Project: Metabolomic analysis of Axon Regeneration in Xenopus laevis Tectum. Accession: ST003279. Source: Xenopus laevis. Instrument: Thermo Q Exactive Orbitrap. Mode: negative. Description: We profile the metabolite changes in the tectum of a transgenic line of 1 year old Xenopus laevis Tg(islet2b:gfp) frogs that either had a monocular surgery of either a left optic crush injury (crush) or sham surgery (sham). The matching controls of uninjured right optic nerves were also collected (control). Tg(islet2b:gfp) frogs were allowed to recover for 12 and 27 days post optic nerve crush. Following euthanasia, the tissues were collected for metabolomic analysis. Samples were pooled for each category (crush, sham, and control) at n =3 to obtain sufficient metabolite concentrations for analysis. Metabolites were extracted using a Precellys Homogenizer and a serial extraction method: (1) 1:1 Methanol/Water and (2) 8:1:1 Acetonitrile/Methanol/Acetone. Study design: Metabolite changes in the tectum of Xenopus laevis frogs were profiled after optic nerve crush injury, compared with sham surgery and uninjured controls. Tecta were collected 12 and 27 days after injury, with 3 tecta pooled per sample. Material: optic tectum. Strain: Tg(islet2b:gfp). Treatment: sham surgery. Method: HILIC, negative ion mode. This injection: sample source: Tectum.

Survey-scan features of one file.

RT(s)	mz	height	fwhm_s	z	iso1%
187	185.022	4.6e3	18	-	-
187	236.985	4.4e3	6	-	-
187	187.002	4.3e3	8	-	-
187	265.019	2.9e3	18	-	-
187	88.003	2.9e3	8	-	-
187	92.007	2.3e3	10	-	-
187	232.932	2.0e3	6	-	-
187	87.735	1.4e3	13	-	-
187	170.023	1.2e3	10	-	-
187	131.035	1.2e3	14	-	-
187	187.019	1.2e3	15	-	-
188	148.007	2.8e4	16	-	-
188	135.030	2.5e4	4	-	-
188	255.822	2.4e4	4	-	-
188	186.103	1.9e4	5	-	-
188	136.861	1.9e4	14	-	-
188	235.926	1.7e4	3	-	-
188	214.022	1.6e4	7	-	-
188	214.880	1.5e4	4	-	-
188	231.932	1.4e4	9	-	-
188	173.084	1.2e4	10	-	-
188	180.899	1.1e4	4	-	-
188	146.938	1.0e4	5	-	-
188	123.901	8.9e3	13	-	-
188	222.830	8.6e3	5	-	-
188	170.870	8.6e3	4	-	-
188	189.931	8.4e3	8	-	-
188	224.827	8.3e3	3	-	-
188	316.948	7.2e3	8	-	-
188	172.867	6.4e3	5	-	-
188	134.046	5.3e3	4	-	-
188	176.817	5.1e3	4	-	-
188	215.868	5.1e3	6	-	-
188	249.942	5.0e3	4	-	-
188	196.947	4.5e3	15	-	-
188	221.800	4.4e3	5	-	-
188	225.897	4.1e3	4	-	-
188	185.865	3.9e3	8	-	-
188	192.928	3.9e3	4	-	-
188	217.865	3.8e3	5	-	-
188	114.016	3.8e3	8	-	-
188	182.896	3.8e3	14	-	-
188	207.918	3.2e3	10	-	-
188	188.933	3.1e3	10	-	-
188	225.796	3.0e3	6	-	-
188	195.051	2.8e3	24	-	-
188	126.880	2.6e3	8	-	-
188	197.889	2.5e3	14	-	-
188	204.944	2.4e3	6	-	-
188	115.003	2.2e3	22	-	-
188	273.827	2.1e3	31	-	-
188	145.941	2.0e3	10	-	-
188	265.851	1.9e3	13	-	-
188	141.867	1.7e3	10	-	-
188	257.047	1.5e3	14	-	-
189	296.957	1.6e3	7	-	-
189	152.925	1.3e3	10	-	-
191	186.103	1.2e4	12	-	-
191	87.731	1.8e3	21	-	-
192	87.730	1.9e3	20	-	-
192	789.562	1.9e3	16	-	-
194	137.008	1.8e4	4	-	-
194	146.938	4.5e3	5	-	-
194	196.947	3.9e3	5	-	-
199	92.006	2.2e4	4	-	-
199	93.007	7.4e3	4	-	-
199	103.003	1.5e3	15	-	-
201	190.928	1.7e4	4	-	-
201	137.008	1.4e4	4	-	-
201	128.959	1.4e4	5	-	-
201	231.932	8.6e3	6	-	-
201	197.031	6.5e3	6	-	-
201	804.578	3.1e3	17	-	-
201	259.001	1.2e3	16	-	-
204	172.082	1.7e3	8	-	-
205	93.007	1.5e4	6	-	-
205	105.018	1.1e4	4	-	-
205	789.578	1.9e3	25	-	-
205	232.932	1.4e3	9	-	-
205	127.000	1.3e3	7	-	-
206	307.961	1.1e3	8	-	-
207	151.025	3.1e4	4	-	-
207	160.841	2.1e4	4	-	-
207	221.800	5.1e3	7	-	-
207	233.219	1.4e3	21	-	-
208	107.993	1.3e4	12	-	-
210	87.730	1.9e3	19	-	-
212	180.972	3.3e4	4	-	-
212	107.993	1.9e4	8	-	-
212	129.975	1.2e4	5	-	-
212	214.021	1.0e4	4	-	-
212	189.931	8.6e3	5	-	-
212	187.860	7.2e3	7	-	-
212	234.987	6.9e3	4	-	-
212	134.863	6.4e3	6	-	-
212	172.083	6.1e3	9	-	-
212	264.935	5.4e3	10	-	-
212	422.230	4.6e3	5	-	-
212	134.046	4.4e3	18	-	-
212	156.056	4.2e3	4	-	-
